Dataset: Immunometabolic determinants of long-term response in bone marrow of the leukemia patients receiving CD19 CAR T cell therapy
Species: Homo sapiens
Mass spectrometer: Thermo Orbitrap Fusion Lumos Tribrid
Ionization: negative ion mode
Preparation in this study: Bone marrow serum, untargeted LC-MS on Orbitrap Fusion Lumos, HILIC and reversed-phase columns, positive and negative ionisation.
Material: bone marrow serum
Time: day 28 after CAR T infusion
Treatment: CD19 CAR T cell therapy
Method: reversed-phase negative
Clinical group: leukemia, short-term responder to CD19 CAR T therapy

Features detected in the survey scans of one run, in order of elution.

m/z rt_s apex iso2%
298.087 370 2.5e6 5
254.061 370 2.4e6 4
258.044 371 1.6e6 -
601.778 379 1.6e7 -
612.768 379 2.2e6 -
1204.561 379 1.5e6 22
673.804 380 4.0e6 -
1018.497 380 2.6e6 17
630.288 380 1.7e6 -
766.836 381 1.4e6 -
178.051 383 2.2e6 -
731.318 383 5.4e7 -
129.056 383 2.1e7 1
742.308 383 6.7e6 -
762.281 383 2.2e6 -
757.773 383 1.7e6 -
197.043 383 1.6e6 -
753.299 383 1.3e6 -
263.104 386 9.4e6 -
170.082 386 6.0e6 -
238.070 386 1.8e6 -
324.021 386 1.4e6 -
806.819 390 2.4e7 -
817.810 390 2.9e6 -
771.300 392 6.3e6 -
444.072 392 2.3e6 -
277.156 393 1.4e6 -
428.077 393 2.6e7 3
496.064 393 2.2e6 -
757.831 394 1.4e6 -
544.203 396 1.6e6 -
129.056 397 2.6e7 1
197.043 397 1.8e6 -
310.050 397 2.7e7 4
400.096 397 1.0e7 2
198.023 397 1.4e6 -
212.002 399 1.3e7 4
540.135 399 4.1e6 5
311.140 400 7.7e6 -
523.726 402 1.4e6 -
653.267 405 7.2e6 -
470.088 408 1.0e7 3
173.082 411 1.4e6 -
759.369 413 1.8e6 10
855.317 414 1.4e6 -
482.102 417 1.8e6 -
165.056 419 1.5e6 -
317.114 421 1.4e6 -
661.254 422 3.4e7 -
255.087 422 5.3e6 -
672.245 422 4.1e6 -
1323.513 422 1.9e6 26
369.155 423 2.5e6 -
540.135 425 1.9e6 -
204.067 425 3.5e6 -
310.051 425 2.7e6 -
171.066 426 1.7e6 -
696.773 426 6.7e7 -
707.763 426 7.7e6 -
1394.550 426 2.2e6 33
723.228 426 2.1e6 -
485.167 429 1.7e6 -
245.049 432 1.7e6 -
235.926 433 3.7e6 2
174.956 433 2.1e6 -
617.738 433 6.3e7 -
1236.481 433 9.2e6 26
628.728 433 7.4e6 -
648.702 433 2.1e6 -
644.194 433 1.5e6 -
639.720 433 1.4e6 -
252.045 435 1.3e7 4
156.012 435 1.4e6 -
187.098 437 3.9e6 -
541.266 440 1.4e6 -
512.140 442 8.2e6 4
382.068 442 9.6e6 4
229.997 442 5.5e6 4
294.055 443 3.1e8 4
198.023 443 1.3e7 4
589.118 443 1.1e7 10
611.100 443 6.9e6 10
362.043 443 3.7e6 4
369.155 443 3.4e6 -
625.095 443 2.7e6 40
134.061 443 2.4e6 -
541.266 444 3.2e6 -
539.250 450 2.0e6 -
380.098 452 8.9e6 -
540.135 452 2.2e6 -
462.177 455 2.6e6 -
245.049 459 1.5e6 -
222.048 459 3.1e6 -
410.108 460 2.2e6 -
261.015 461 2.8e6 -
541.266 461 2.4e6 -
201.113 462 2.1e6 -
407.208 467 4.8e6 -
527.213 469 2.5e6 -
398.063 471 2.9e7 4
